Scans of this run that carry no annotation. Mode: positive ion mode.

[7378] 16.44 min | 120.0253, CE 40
60.045	100
53.209	14
62.779	12
88.644	12
59.194	12
54.282	12
70.151	12

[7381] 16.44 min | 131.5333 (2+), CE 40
97.010	100
88.004	61
98.007	26
115.964	24
99.512	21
89.002	15
133.975	14
106.015	14
108.518	13
116.972	8
100.510	6
117.959	6
97.511	5
138.980	4

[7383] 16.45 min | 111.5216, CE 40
97.009	100
88.004	65
98.007	48
89.002	22
106.015	8
71.050	6
59.930	6

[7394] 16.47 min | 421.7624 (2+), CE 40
86.096	100
506.361	73
189.005	31
184.073	26
125.000	25
174.989	22
71.073	21
163.015	21
337.167	18
131.000	16
507.366	16
155.000	15
157.016	12
143.000	10
140.984	7
149.023	6
98.984	6
67.054	6

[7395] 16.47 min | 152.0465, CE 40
97.010	100
88.004	84
115.964	25
98.007	23
89.002	22
133.974	17
111.020	12
106.015	11
116.972	10
117.959	7
138.980	6
78.999	4
100.014	4

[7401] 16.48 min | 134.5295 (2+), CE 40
99.006	100
100.006	61
90.001	54
91.001	34
101.509	32
119.957	20
102.508	19
137.968	16
110.514	13
108.011	12
121.956	12
120.965	10
111.513	10
109.011	10
139.967	7
122.965	7
99.508	6
80.995	5

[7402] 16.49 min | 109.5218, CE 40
87.004	100
74.998	38
96.009	21
84.003	16
69.045	14
98.013	9
71.940	8
65.992	6
86.006	4

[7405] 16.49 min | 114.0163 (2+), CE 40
99.006	100
83.060	77
90.001	69
119.957	56
91.001	52
100.006	51
74.060	20
108.012	17
110.515	15
72.081	14
194.733	14
224.881	14
121.967	13
144.782	13
210.002	13
99.508	12
159.202	12

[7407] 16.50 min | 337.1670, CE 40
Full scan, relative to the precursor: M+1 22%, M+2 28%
92.076	100
132.838	70
123.140	69
189.007	69
113.043	65
99.987	63

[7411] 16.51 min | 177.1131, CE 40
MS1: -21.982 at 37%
148.087	100
177.114	83
92.083	80
148.975	64
94.900	59
67.890	50

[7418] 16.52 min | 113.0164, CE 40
98.007	100
89.002	63
99.006	22
83.060	17
90.001	17
51.974	12

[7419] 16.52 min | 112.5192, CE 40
98.007	100
89.002	37
99.006	25
107.012	10
83.060	6
85.014	5

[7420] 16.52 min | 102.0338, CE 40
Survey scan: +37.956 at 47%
60.045	100
59.061	23
61.040	6
61.048	5

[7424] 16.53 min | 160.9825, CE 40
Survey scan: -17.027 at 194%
120.055	100
155.882	43
149.147	40
93.124	39

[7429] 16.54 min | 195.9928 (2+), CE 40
155.974	100
125.965	78
102.948	35
68.943	33
126.972	31
149.962	25
172.978	23
138.379	21
308.364	21
239.753	20
243.427	19
118.943	19
67.935	19
86.323	18
206.933	18
153.064	18
257.060	17
52.638	16

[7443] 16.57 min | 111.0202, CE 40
97.010	100
88.004	72
98.007	45
89.002	10
87.004	10

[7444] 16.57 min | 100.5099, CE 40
60.045	100
59.061	24

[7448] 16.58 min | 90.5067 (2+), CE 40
54.653	100
163.932	99
98.276	87
165.924	85
66.327	82
120.810	82
83.459	82

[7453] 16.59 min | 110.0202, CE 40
97.010	100
88.004	68
87.004	45
96.010	15
69.045	13
62.073	8
84.003	8
71.027	7

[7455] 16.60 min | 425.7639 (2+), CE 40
86.097	100
92.083	87
184.073	60
85.029	29
829.020	21
149.955	20
717.703	19
308.226	17
125.000	17
116.754	16
69.029	16
148.517	16
136.444	16
61.252	15
67.868	15
83.085	15
63.520	14

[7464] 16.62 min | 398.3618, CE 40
309.278	100
184.073	35
398.361	32
132.864	27
298.262	22
133.974	18

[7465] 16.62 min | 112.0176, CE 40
97.010	100
88.004	98
98.007	83
58.904	15

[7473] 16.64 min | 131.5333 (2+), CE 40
97.010	100
88.004	62
98.007	31
99.512	25
115.964	23
89.002	16
133.974	15
108.517	15
106.015	15
116.972	8
100.510	6
117.959	5
138.980	5
109.515	5

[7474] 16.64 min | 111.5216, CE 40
97.010	100
88.004	82
98.007	64
89.002	41
106.015	12

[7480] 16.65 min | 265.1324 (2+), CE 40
86.414	100
71.388	97
99.663	96
102.457	89

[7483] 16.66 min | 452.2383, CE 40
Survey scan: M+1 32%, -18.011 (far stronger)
77.042	100
452.237	90
93.037	74
91.057	24
75.026	18
92.083	17
61.010	15
110.971	14
96.895	14
229.975	14

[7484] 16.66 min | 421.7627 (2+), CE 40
86.096	100
506.361	81
184.074	30
124.999	28
189.005	24
507.362	22
71.073	21
174.989	19
163.015	17
131.000	16
337.167	14
140.984	8
98.984	7
95.085	6
67.054	5
191.000	5
71.086	5
157.016	5

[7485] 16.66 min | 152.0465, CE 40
97.010	100
88.004	88
98.007	29
115.964	28
89.002	23
133.974	18
111.020	17
116.972	11
106.015	10
117.959	6
138.980	6
112.018	6
100.014	5
78.999	5
135.970	4

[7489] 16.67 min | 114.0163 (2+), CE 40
90.001	100
99.006	86
83.060	86
74.060	83
91.001	80
71.029	73
119.957	35
137.967	34
100.006	30
121.966	24
102.509	24
121.956	22
120.965	22
180.949	21
69.070	21
68.527	20
82.537	20
61.343	19

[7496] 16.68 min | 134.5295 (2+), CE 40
99.006	100
90.001	60
100.006	56
101.508	30
91.001	29
102.509	21
119.957	18
137.967	16
110.514	13
108.011	12
121.957	10
120.965	9
109.011	9
111.514	9
113.016	8
139.967	8
99.508	6
90.502	6

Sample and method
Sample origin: Canis lupus familiaris
Instrument: Thermo Q Exactive Orbitrap
Material: serum
This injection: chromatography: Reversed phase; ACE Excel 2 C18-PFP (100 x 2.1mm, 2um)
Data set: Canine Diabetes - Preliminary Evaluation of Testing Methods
